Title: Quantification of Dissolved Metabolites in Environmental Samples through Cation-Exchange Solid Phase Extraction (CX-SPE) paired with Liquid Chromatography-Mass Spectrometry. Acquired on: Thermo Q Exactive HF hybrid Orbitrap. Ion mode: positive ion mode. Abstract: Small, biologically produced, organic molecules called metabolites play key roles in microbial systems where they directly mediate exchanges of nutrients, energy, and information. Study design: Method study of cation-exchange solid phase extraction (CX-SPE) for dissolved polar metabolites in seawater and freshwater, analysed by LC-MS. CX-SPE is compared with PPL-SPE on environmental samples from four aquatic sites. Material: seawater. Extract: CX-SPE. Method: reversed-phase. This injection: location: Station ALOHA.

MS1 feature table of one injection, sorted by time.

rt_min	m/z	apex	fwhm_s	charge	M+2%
1.14	236.128	1.5e5	25	-	-
1.14	318.983	1.3e5	4	-	-
1.15	222.076	1.6e5	3	-	-
1.15	201.124	9.0e4	4	-	-
1.16	139.087	8.5e4	5	-	-
1.16	132.102	2.6e5	3	-	-
1.16	110.522	1.5e5	3	-	-
1.17	202.144	1.1e5	7	-	-
1.17	127.075	1.2e5	3	-	-
1.18	183.988	7.9e4	2	-	-
1.18	180.066	2.1e5	4	-	-
1.18	122.097	1.5e5	5	-	-
1.18	177.950	1.4e5	2	-	-
1.18	141.037	1.1e5	4	-	-
1.19	151.953	3.8e5	3	-	-
1.19	179.948	1.7e5	2	-	-
1.19	127.076	1.5e5	4	-	-
1.19	196.108	1.4e5	2	-	-
1.19	155.082	1.3e5	3	-	-
1.19	241.166	8.5e4	2	-	-
1.20	149.955	3.7e5	3	-	-
1.20	255.944	1.3e5	16	-	-
1.20	110.522	1.0e5	2	-	-
1.20	210.170	1.6e5	3	-	-
1.20	200.972	1.2e5	186	-	-
1.21	165.112	3.1e5	3	-	-
1.21	187.094	1.5e5	3	-	-
1.21	99.014	8.1e4	2	-	-
1.21	316.053	1.1e5	16	-	-
1.21	182.139	1.0e5	2	-	-
1.21	201.073	8.9e4	3	-	-
1.22	188.071	8.2e4	3	-	-
1.22	117.091	3.0e5	3	-	-
1.22	152.128	2.2e5	3	-	-
1.22	243.170	1.1e5	6	-	-
1.22	116.547	7.8e4	5	-	-
1.23	219.054	9.2e4	4	-	-
1.23	307.129	1.2e5	5	-	-
1.23	110.522	9.5e4	3	-	-
1.23	247.136	9.4e4	4	-	-
1.23	252.159	9.0e4	20	-	-
1.24	161.038	1.2e5	3	-	-
1.24	166.050	1.8e5	4	-	-
1.25	203.023	9.3e4	3	-	-
1.25	230.048	3.6e5	3	-	-
1.25	101.060	2.7e5	3	-	-
1.25	183.113	2.5e5	3	-	-
1.25	239.952	1.5e5	3	-	-
1.25	232.120	1.2e5	151	-	-
1.25	350.048	1.0e5	2	-	-
1.25	165.066	9.8e4	3	-	-
1.26	148.039	1.4e5	4	-	-
1.26	139.087	1.2e5	3	-	-
1.27	107.542	9.2e4	4	-	-
1.27	261.144	8.3e4	13	-	-
1.28	99.081	1.8e5	4	-	-
1.28	119.049	1.4e5	3	-	-
1.28	197.100	8.9e4	3	-	-
1.28	99.014	8.4e4	4	-	-
1.28	124.076	3.9e5	5	-	-
1.29	158.118	3.8e5	4	1	-
1.29	221.070	2.8e5	3	-	-
1.29	169.122	1.3e5	4	-	-
1.29	151.112	1.2e5	4	-	-
1.29	120.057	1.2e5	3	-	-
1.29	140.570	1.2e5	3	-	-
1.29	244.086	3.8e5	3	-	-
1.29	139.050	2.8e5	3	-	-
1.29	239.049	1.8e5	3	-	-
1.29	219.031	1.6e5	3	-	-
1.29	114.972	1.2e5	118	-	-
1.29	206.085	9.9e4	2	-	-
1.30	107.086	2.6e5	4	-	-
1.30	129.062	1.9e5	3	-	-
1.30	140.034	1.9e5	5	-	-
1.30	183.099	4.4e5	3	-	-
1.30	106.066	2.7e5	3	-	-
1.30	304.006	2.1e5	3	-	-
1.30	250.144	1.9e5	4	-	-
1.30	135.044	1.7e5	7	-	-
1.30	206.175	1.2e5	2	-	-
1.31	134.060	4.7e5	3	-	-
1.31	345.033	1.3e5	3	-	-
1.31	322.017	9.2e4	3	-	-
1.31	163.075	8.8e4	6	-	-
1.31	99.045	4.3e5	4	-	-
1.31	264.160	2.4e5	4	-	-
1.31	156.040	9.3e4	4	-	-
1.32	133.086	1.1e5	3	-	-
1.32	216.096	3.3e5	45	-	-
1.32	277.105	2.3e5	3	-	-
1.32	282.134	2.1e5	5	-	-
1.32	139.052	1.2e5	2	-	-
1.32	223.108	1.1e5	6	-	-
1.32	177.112	8.5e4	3	-	-
1.33	155.993	8.8e4	5	-	-
1.33	201.110	8.8e4	3	-	-
1.33	179.128	8.5e4	5	-	-
1.33	142.080	1.3e5	5	-	-
1.33	208.028	1.2e5	3	-	-
